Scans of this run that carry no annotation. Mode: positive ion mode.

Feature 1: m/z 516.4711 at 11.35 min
MZ        Int.
111.1169  15
112.1196  13
158.9635  12
167.0670  16
192.7934  12
193.1185  100
194.1219  25
199.7791  13
226.9460  15
234.1073  15
237.1091  99
238.1113  23
242.9349  16
260.2270  14
277.1922  13
286.1887  15
305.9372  16
307.2192  13
329.2357  23
340.2640  12
350.3392  13
379.9169  12
420.3512  14
449.3461  13
513.4020  21
514.3306  12
514.3787  16
514.5346  16

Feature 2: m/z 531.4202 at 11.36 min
MZ        Int.
119.0870  23
130.0461  33
157.1228  24
158.9630  34
189.1204  27
203.0949  23
207.1014  24
226.9527  48
250.1487  22
253.1756  26
279.1945  34
280.2389  22
303.1979  40
305.2838  23
341.0469  24
347.2684  27
386.3052  27
393.3512  33
399.2153  24
404.3323  26
461.3673  22
495.7179  26
512.4747  22
528.3823  23
528.5472  25
529.3672  100
529.4111  76
529.5475  38

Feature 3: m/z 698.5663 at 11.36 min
MZ        Int.
122.1002  21
158.9608  21
183.1133  14
193.0812  13
226.9496  100
282.2776  27
284.2905  17
307.2233  24
308.2041  14
322.8641  13
346.3144  14
362.9293  23
430.9103  31
446.3155  15
498.9034  16
616.4414  13
631.4695  14
647.4564  14
649.4883  14
662.4579  14
664.4824  16
664.5314  19
665.5599  14
667.4390  20
694.0872  13
696.4429  14
696.5117  26
696.6553  29

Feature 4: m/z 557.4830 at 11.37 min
MZ        Int.
158.9588  14
167.1471  10
176.1004  11
199.8695  10
218.9109  11
219.0988  10
262.1730  11
270.3188  10
279.1932  39
280.1923  12
293.1347  11
294.9294  11
301.2228  11
362.9161  13
377.2467  13
430.4516  10
511.4212  12
514.9551  11
523.3671  11
539.4184  10
553.4042  11
553.8864  10
554.3790  20
555.3569  28
555.3970  100
555.4474  19
555.5829  11
555.8459  10

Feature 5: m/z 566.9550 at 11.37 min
MZ        Int.
124.0892  23
141.1304  27
158.9609  74
176.1162  26
178.9264  24
187.8092  34
197.1334  22
219.1761  24
224.9966  23
226.9506  100
265.1713  41
266.1768  33
279.1308  25
279.1917  57
294.9345  54
327.2217  27
347.2629  23
362.9252  80
362.9881  23
363.9303  23
430.9192  40
469.3298  32
563.4068  51
563.5798  23
564.6011  23
564.9363  22
565.3628  44
565.4194  71

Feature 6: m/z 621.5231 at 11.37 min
MZ        Int.
157.1178  15
168.0513  14
169.1027  17
225.2086  18
235.1267  33
279.1911  18
281.1590  24
311.3009  15
315.1983  15
317.2098  45
324.2672  14
339.1901  16
340.3575  18
341.2416  15
343.2214  25
347.2531  34
352.9159  14
420.8803  14
483.3123  14
485.3135  15
492.5580  15
551.3839  16
552.4029  14
556.4301  14
557.4196  19
618.4136  34
619.0477  15
619.4280  100

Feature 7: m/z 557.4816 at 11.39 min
MZ        Int.
133.1025  24
135.1211  28
158.9579  28
163.1458  30
206.1238  25
226.2495  25
226.9534  32
231.1331  24
235.1373  29
277.1471  24
277.1731  25
279.1912  100
285.2348  27
299.1721  28
300.1126  26
307.2209  29
347.2935  26
365.7769  25
419.4194  25
462.3349  36
521.0156  29
523.3715  30
524.3592  32
533.2542  29
554.3877  79
554.5803  42
554.8790  34
555.3972  84

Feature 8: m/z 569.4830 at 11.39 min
MZ        Int.
108.0892  7
138.1353  7
149.1359  7
157.1007  8
167.1424  16
186.1391  9
189.1345  9
192.1125  7
226.9512  23
232.1476  8
245.1955  8
279.1924  100
280.1976  26
294.9327  10
311.2269  9
313.2171  23
329.1124  7
343.2231  16
344.2337  11
362.9238  50
386.3011  19
430.9156  19
469.3274  15
501.3481  8
527.4301  8
566.4310  8
567.3799  10
567.4350  27

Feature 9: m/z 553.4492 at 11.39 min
MZ        Int.
120.0970  36
151.1086  37
203.0444  33
205.1166  29
210.0301  32
219.0970  33
226.9554  34
259.2052  28
268.2950  28
279.1909  93
288.9906  28
331.1695  29
364.9440  31
371.1662  28
420.8917  44
426.4535  30
435.5081  29
464.5294  53
483.3450  37
492.8040  28
497.2745  36
524.3547  31
528.0152  37
550.6326  51
551.3189  33
551.3661  51
551.4039  100
551.6323  41

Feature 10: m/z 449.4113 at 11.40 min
MZ        Int.
91.9778   28
141.1662  26
149.0209  79
158.9633  32
159.0771  33
161.1341  26
167.0318  28
169.1006  36
171.0858  38
172.0867  26
226.9498  73
229.1891  28
242.2848  35
275.2589  33
279.2379  27
280.2429  29
331.2455  27
368.0943  38
401.2584  27
403.2018  27
405.3127  100
406.3168  50
413.2846  30
423.3209  26
424.3277  32
446.3429  35
447.2929  29
447.3772  38

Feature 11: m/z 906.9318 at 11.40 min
MZ        Int.
171.1014  8
191.1457  8
226.9503  100
228.9557  8
292.0872  11
321.9611  8
326.1698  9
327.2308  8
362.9259  29
363.9146  9
371.7222  8
404.2973  10
461.3574  8
469.3221  9
483.3442  8
498.8972  19
522.6033  20
523.5958  12
540.8163  9
566.8916  8
626.4153  11
626.4876  9
634.8823  9
641.8352  10
702.8580  18
770.8539  19
771.8247  9
838.8675  14

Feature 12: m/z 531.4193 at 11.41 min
MZ        Int.
157.1031  28
177.1584  32
203.1087  30
207.1389  36
221.1100  33
226.9523  76
230.1628  27
235.1277  60
268.2979  35
274.7933  36
279.1905  58
284.2943  27
320.2742  27
346.2371  26
349.2537  25
352.3619  35
362.9334  28
463.3608  26
489.3377  25
490.1083  31
524.4361  27
528.4059  55
528.5482  55
529.3276  27
529.3732  100
529.4224  81
529.5502  37
529.6716  33

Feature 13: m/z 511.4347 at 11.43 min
MZ        Int.
109.0983  9
121.1006  10
133.0978  6
135.1151  17
138.1281  6
171.1221  7
171.1559  7
177.1618  10
178.1674  9
189.1699  6
191.1417  6
193.1184  17
195.1691  7
226.9542  9
231.1601  7
237.1069  9
273.0348  6
278.9783  6
279.2332  22
290.7994  7
326.1156  6
327.2282  100
328.2333  29
469.3279  10
470.3348  14
471.3343  7
508.5787  82
509.5820  67

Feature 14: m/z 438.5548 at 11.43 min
MZ        Int.
83.8931   55
109.0650  56
186.2258  72
214.2498  47
242.2803  100
270.3163  49
280.2993  48
302.2221  68
371.1613  51
372.1591  69
377.2821  67
382.8836  44
397.3614  47
399.3254  48

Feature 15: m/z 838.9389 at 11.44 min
MZ        Int.
104.0759  10
109.0775  11
158.9636  10
226.8812  10
226.9521  100
251.1950  10
275.1529  11
296.1359  9
308.1766  11
344.1447  11
361.2083  10
362.9222  17
417.8068  12
421.2097  10
430.9124  24
436.3426  10
447.2498  9
498.8965  13
515.3533  10
565.4102  9
566.8879  31
583.5370  10
634.8788  12
702.8627  24
770.8611  12
772.5886  13
835.5801  10
836.5912  11

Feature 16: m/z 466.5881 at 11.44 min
MZ        Int.
90.9767   39
159.9717  35
214.2524  36
226.9549  37
242.2785  40
243.2921  36
300.2502  35
328.3111  45
352.7916  40
362.9204  35
365.2592  37
377.2009  36
424.3354  100
425.3279  40
436.3689  29
445.7404  47
449.3352  36
463.2829  50
464.2274  38
464.5158  32

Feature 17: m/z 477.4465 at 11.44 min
MZ        Int.
116.1074  35
129.0679  27
159.1185  33
167.0702  25
170.1551  26
171.1585  28
179.1769  29
203.0981  28
203.1406  36
207.0559  26
211.0259  27
228.2316  64
228.2710  26
229.2370  25
256.2653  27
270.3225  38
293.1624  25
299.3097  30
303.2791  30
305.2449  53
312.3228  28
348.8374  24
424.4420  25
434.3374  25
474.5063  28
475.2673  26
475.3218  43
475.3757  100

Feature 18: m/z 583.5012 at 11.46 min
MZ        Int.
123.0917  12
135.0792  11
185.1357  11
226.9523  38
237.1078  12
243.9410  12
249.1536  11
255.2889  11
273.8636  13
277.1782  35
279.1919  67
279.2249  19
280.1943  19
281.3026  12
305.2567  11
315.2196  12
316.2096  17
327.2274  29
492.5512  18
514.3911  13
518.4018  13
536.5812  12
580.2965  13
580.3476  14
580.5931  12
580.6451  16
581.4185  100
581.6442  16

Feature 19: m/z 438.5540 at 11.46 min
MZ        Int.
173.0220  58
215.2202  53
266.1866  48
280.8089  46
295.3227  52
301.1781  49
301.2161  52
303.9469  53
324.1885  53
341.7529  67
371.1615  100
373.1615  65
389.1695  44
394.4511  56
419.4144  57
435.2830  51

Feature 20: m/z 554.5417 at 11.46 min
MZ        Int.
73.0130   16
95.0543   16
149.0971  18
158.9616  16
207.1743  16
251.1600  48
253.1746  23
253.2144  24
254.2186  18
279.1920  100
279.2340  15
280.1944  33
301.2112  16
327.2277  37
353.0604  17
362.9232  17
370.2498  15
391.0284  17
429.2967  17
438.5270  16
464.5125  17
483.3432  16
488.3015  22
489.3945  17
539.3586  16
551.6248  22
552.4110  19
552.6089  33

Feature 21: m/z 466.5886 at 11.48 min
MZ        Int.
121.0472  35
129.0927  28
158.9655  41
159.0492  30
166.1967  25
173.0953  26
197.0943  26
217.0496  25
226.9502  77
264.2650  26
265.9600  44
297.0417  29
320.3130  27
328.1161  26
329.1759  41
352.7993  25
363.2234  34
363.9119  33
394.3484  31
405.3094  30
424.3203  33
452.4106  26
463.3004  45
463.3662  30
463.7796  50
464.1889  40
464.3108  40
464.5182  100

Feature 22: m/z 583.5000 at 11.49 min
MZ        Int.
109.0672  10
123.0918  11
226.9513  17
242.9231  11
243.9446  12
254.2793  16
277.1775  30
279.1914  62
280.1942  14
282.3093  15
305.2073  26
307.2327  11
319.2318  14
326.2092  12
327.2268  23
359.2191  47
360.2154  10
440.3964  11
492.5436  13
512.3885  11
515.4081  16
516.4292  11
517.4244  12
535.6735  11
567.4346  11
580.6349  22
581.4183  100
581.6418  27

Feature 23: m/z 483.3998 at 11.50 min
MZ        Int.
105.0730  10
133.1002  9
146.1143  10
147.1141  11
179.1770  9
186.0522  9
197.0947  10
216.8876  16
225.1195  10
226.9563  9
254.2856  20
256.2575  24
262.2541  11
280.1895  13
284.2944  14
296.2813  10
298.3364  10
307.2204  9
414.9810  10
445.3629  10
466.3307  10
476.3570  13
480.4111  13
480.5154  77
480.9234  9
481.2532  10
481.3662  26
481.5200  100

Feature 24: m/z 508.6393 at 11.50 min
MZ        Int.
95.0855   42
107.9644  34
122.0037  36
135.1141  33
145.1106  39
193.1259  40
208.1799  40
226.9492  57
231.1330  34
253.2143  71
256.2567  75
270.3208  43
279.2311  71
284.3280  35
308.9527  37
327.2308  90
343.1305  33
343.2079  33
371.1607  37
388.8482  43
437.1371  35
439.1373  36
469.2356  35
469.3254  100
505.5113  48
506.0009  34
506.5163  49
506.5541  62

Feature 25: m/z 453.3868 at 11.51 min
MZ        Int.
187.0368  100
188.0401  5
205.0473  4

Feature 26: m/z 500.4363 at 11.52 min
MZ        Int.
158.9635  7
226.9521  48
227.9547  5
294.9454  5
320.8605  4
327.2288  100
328.2294  19
362.9270  12
400.9679  4
454.0555  4
474.3058  5
497.3960  11
498.3976  5

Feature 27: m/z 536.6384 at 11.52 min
MZ        Int.
95.0973   20
102.0923  12
158.0650  13
225.1825  11
229.1170  13
258.1942  11
265.9538  14
267.2306  17
279.2024  14
280.1978  14
283.2324  12
284.2946  51
330.8477  13
341.3936  11
354.3675  12
404.9181  12
407.3521  13
460.4505  14
468.9777  12
483.5765  13
502.4467  13
502.8734  12
533.3522  15
533.4141  100
533.5341  19
534.3505  17
534.4202  70
534.9331  15

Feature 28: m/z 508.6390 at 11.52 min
MZ        Int.
121.1046  36
136.1130  42
157.0760  42
167.0114  39
171.1250  42
205.1567  38
215.1304  36
254.2829  52
256.2651  36
256.3036  38
279.1384  45
280.2299  40
318.0283  44
327.2308  100
328.2333  36
329.9579  40
333.2552  45
335.2596  45
343.2085  34
371.1536  55
372.1756  37
381.3053  35
467.3503  36
470.3418  38
492.5439  42
505.3557  45
506.5210  39
506.5730  78

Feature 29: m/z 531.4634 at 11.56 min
MZ        Int.
175.1066  18
191.1785  15
221.0271  16
226.9508  100
236.1206  14
258.2224  16
273.1860  18
279.1930  39
280.1936  35
294.9406  16
308.2360  15
315.3118  16
335.2407  15
344.8427  17
350.3776  15
354.8838  19
362.9248  16
365.9287  14
418.7997  14
455.9475  15
468.9250  14
487.8511  20
510.4235  16
525.4071  14
528.4199  14
529.3762  54
529.4078  44
529.4472  24

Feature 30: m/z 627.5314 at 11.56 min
MZ        Int.
117.0699  19
159.1138  32
200.1597  20
226.9522  61
232.1443  19
239.1818  19
249.9162  19
279.1937  100
280.1910  29
287.1869  20
311.2964  26
341.3694  20
343.1783  21
349.2277  20
352.8925  28
354.8988  18
371.2563  92
373.2638  22
473.3476  21
477.2909  18
494.1029  20
578.4484  22
614.6947  19
624.4708  25
624.6192  22
625.3962  35
625.4423  34
625.6346  38

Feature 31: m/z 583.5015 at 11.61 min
MZ        Int.
279.1929  100
280.1971  16
327.2275  13

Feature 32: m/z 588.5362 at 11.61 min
MZ        Int.
145.1012  7
153.0989  5
249.1844  6
252.8760  10
254.2892  5
263.1252  7
279.1924  100
280.1984  32
281.1978  14
295.1846  5
299.2070  6
299.2331  8
300.2439  9
307.2258  13
336.1637  6
361.2295  8
420.2871  6
421.2922  6
450.3574  5
500.4185  14
524.4189  6
544.4274  6
553.3779  6
555.4407  21
569.4433  7
574.4700  6
585.4385  27
586.4434  16

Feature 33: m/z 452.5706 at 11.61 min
MZ        Int.
157.0310  31
158.9719  39
178.0710  41
180.9957  40
187.0386  100
228.2684  36
243.2864  32
252.8807  40
282.3188  35
307.2941  43
319.3141  35
362.9325  37
371.1512  29
372.1638  28
373.1664  43
393.1729  31
409.3344  31
412.9817  32
413.2607  28
445.3003  28
450.3635  36

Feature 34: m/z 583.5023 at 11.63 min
MZ        Int.
279.1942  100
280.1968  18
327.2297  12

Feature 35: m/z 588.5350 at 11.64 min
MZ        Int.
186.1284  15
193.0792  17
215.1041  18
268.1291  18
279.1908  100
279.2215  15
279.2448  19
280.1961  62
281.1998  32
303.2233  20
305.1736  18
305.2126  16
307.2171  54
316.2353  17
327.2239  17
329.2364  21
361.2365  20
374.2666  16
456.8284  23
465.3608  19
489.4576  17
526.4030  14
544.5250  15
555.4407  16
557.4578  16
569.4594  18
585.4393  86
586.4436  61

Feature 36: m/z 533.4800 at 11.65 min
MZ        Int.
158.9624  5
226.9519  12
279.1913  18
280.1941  7
353.2442  5
531.4029  100

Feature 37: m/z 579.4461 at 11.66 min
MZ        Int.
279.1934  100
305.2500  5
327.2295  17
492.5366  4
577.4184  5

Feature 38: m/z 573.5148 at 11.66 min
MZ        Int.
103.0597  19
135.1166  21
147.1192  22
162.0474  18
165.0501  18
171.0938  20
173.0971  18
216.9232  19
226.9565  18
259.2020  17
285.0000  17
297.1818  69
298.1892  18
300.1958  21
305.2538  20
325.2223  19
333.1790  26
343.2208  34
345.2418  26
353.2485  17
360.9718  20
371.1614  25
470.3708  18
527.4080  18
570.3734  20
570.4322  34
571.3438  22
571.4330  100

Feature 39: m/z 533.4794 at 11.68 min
MZ        Int.
158.9647  9
178.1377  4
190.9235  4
211.2176  5
221.1612  7
226.9507  20
252.2251  4
271.3187  4
279.1910  17
284.2979  8
285.2943  8
287.2353  5
305.2518  6
450.5484  5
451.7909  5
469.3180  5
483.7088  5
499.4045  4
502.2678  5
512.8830  5
517.5485  4
524.1968  6
526.4451  4
528.0579  5
528.2866  4
531.4034  100
531.5378  7

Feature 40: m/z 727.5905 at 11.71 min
MZ        Int.
123.1321  22
136.1133  21
175.1130  21
226.9662  27
235.1382  20
273.1520  24
287.1613  21
307.2183  31
320.8609  22
343.2353  22
409.2631  19
412.2594  20
416.2241  22
444.3825  20
448.3678  21
521.8809  20
571.4711  20
584.4294  19
612.9280  24
683.5133  33
684.4483  22
685.4360  100
686.4418  60
687.4385  21
692.8543  20
698.5049  27
725.0287  20
725.6793  32

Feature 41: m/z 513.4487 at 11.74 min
MZ        Int.
125.0562  4
226.9510  14
246.9414  4
254.3124  4
285.9019  4
329.2452  100
330.2456  24
331.2487  6
370.2752  5
510.3844  5
510.5808  9
511.3408  6
511.3835  4
511.5014  4
511.5729  6

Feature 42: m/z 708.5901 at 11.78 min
MZ        Int.
226.9538  11
275.1609  7
307.1142  8
315.1915  12
368.2491  8
383.1432  8
439.2042  28
440.2010  11
466.5242  8
482.1010  7
495.2645  100
496.2668  30
497.2675  13
551.3306  64
552.3320  33
554.3359  11
607.3895  13
608.3859  27
663.4517  60
664.4547  27
665.4546  23
688.4689  7
704.6948  10
704.8334  8
705.4760  10
705.7087  19
706.4838  10
706.6980  13

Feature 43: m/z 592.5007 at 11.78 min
MZ        Int.
159.1207  30
185.1317  21
217.1059  24
253.2349  21
263.1749  21
267.2708  22
269.2425  23
279.1935  100
280.1979  36
282.3068  27
307.2267  27
317.2272  22
325.2057  21
339.2551  24
342.3112  28
361.2350  47
391.9250  21
400.8343  21
408.2845  50
409.2783  28
445.3528  23
564.4380  28
576.4900  31
588.5071  25
589.4231  43
589.5308  22
590.4197  69
590.6269  22

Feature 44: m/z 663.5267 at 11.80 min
MZ        Int.
158.9662  18
177.0509  15
191.0586  14
199.0758  21
226.9507  34
325.1158  16
362.9247  26
363.9317  18
383.1401  37
384.1407  22
430.9164  15
431.9383  16
439.2003  86
440.2067  20
463.7759  14
495.1017  25
495.2644  100
496.2696  37
497.2728  18
551.3313  17
552.3311  16
553.3429  19
600.4022  16
607.2572  16
607.3932  95
608.3854  26
661.4291  23
661.4785  18

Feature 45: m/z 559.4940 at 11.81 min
MZ        Int.
105.0695  31
144.0921  32
162.1317  44
187.1159  38
220.9309  33
226.9500  49
255.2113  31
264.1764  40
277.1730  58
279.1912  77
280.1936  98
282.3101  37
287.9107  30
291.1882  33
301.2250  32
313.2748  28
327.2217  28
352.8984  30
354.8898  32
400.9736  29
432.2236  30
466.8706  33
480.4420  40
490.3757  31
520.4144  30
554.1717  38
556.4598  30
557.4200  100

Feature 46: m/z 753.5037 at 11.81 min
MZ        Int.
142.9384  5
158.9626  8
177.0880  6
202.9888  5
226.9523  31
277.1883  5
296.1563  5
297.1845  5
305.1436  6
327.1949  5
378.1661  5
382.4189  5
395.1893  5
424.2807  6
619.4981  6
681.5215  5
685.4348  100
686.4349  49
687.4395  20
692.5550  5
695.3828  5
709.3796  29
710.3751  18
711.3749  20
712.3851  7
713.3757  7
749.5256  7
751.5522  5

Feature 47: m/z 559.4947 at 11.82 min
MZ        Int.
99.0577   33
101.9863  36
109.0990  31
146.1152  30
179.1036  32
208.1038  38
216.9272  30
223.0122  32
226.9488  36
233.1506  35
235.1279  34
241.2158  30
265.2190  30
278.1500  37
279.1922  92
284.9610  34
302.2450  32
316.1944  31
330.2524  32
331.2584  32
344.2911  47
427.2618  32
496.7948  36
515.3885  31
556.6152  42
557.3730  50
557.4185  100
557.5115  44

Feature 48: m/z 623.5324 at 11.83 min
MZ        Int.
95.0861   7
149.1372  8
161.1326  7
166.8066  8
216.9184  8
226.9498  13
270.2851  7
275.1681  7
291.1749  7
307.8366  8
311.2874  12
317.2089  69
318.2077  10
325.2158  10
340.3504  19
343.2189  12
352.8950  10
369.1509  8
397.3206  7
450.5117  16
464.5051  7
521.5730  8
552.4280  8
565.3858  12
619.4243  7
620.4865  9
621.4489  100
621.8880  8

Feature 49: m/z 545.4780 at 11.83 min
MZ        Int.
95.0822   37
107.0512  43
126.0642  31
139.0802  37
171.1337  29
201.1617  31
205.1292  43
226.8139  30
240.1970  43
264.1366  35
264.1960  31
277.8713  35
279.1908  100
280.1880  30
289.2258  34
290.1843  32
309.1297  31
316.9733  36
317.2107  31
345.2332  30
347.2548  45
395.2134  33
481.3401  99
502.4209  34
503.4964  34
508.0742  32
543.3979  34
543.4678  53

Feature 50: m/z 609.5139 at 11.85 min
MZ        Int.
158.9644  32
173.0969  17
173.1362  15
182.9078  17
234.1592  16
278.2898  16
279.1915  100
280.1869  25
282.3133  35
305.2476  24
306.2494  20
315.1979  16
338.2376  16
340.1762  15
351.2415  18
353.2544  18
367.3224  16
439.4233  15
508.4562  19
520.5784  41
521.5782  24
550.4244  25
567.4797  16
606.6351  16
606.6801  25
607.4271  55
607.4730  37
607.6521  35

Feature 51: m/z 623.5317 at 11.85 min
MZ        Int.
109.1000  10
158.9600  8
174.1378  11
230.1255  9
254.7479  10
260.1273  8
283.1638  8
284.3336  8
299.1986  8
311.2936  14
317.2067  65
318.2108  18
319.2335  9
325.2118  19
340.3536  15
343.2206  12
363.9932  9
392.2838  10
420.8801  10
559.4383  8
560.4513  8
565.3970  11
597.3942  8
603.4282  12
620.4909  12
620.9230  9
621.4495  100
621.5250  14

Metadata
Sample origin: Cyanobacteria
Mass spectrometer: maXis
Preparation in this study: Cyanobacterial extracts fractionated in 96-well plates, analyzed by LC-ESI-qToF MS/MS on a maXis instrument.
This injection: method: LC-ESI-qToF MS/MS, maXis
Project: Cyanobacteria
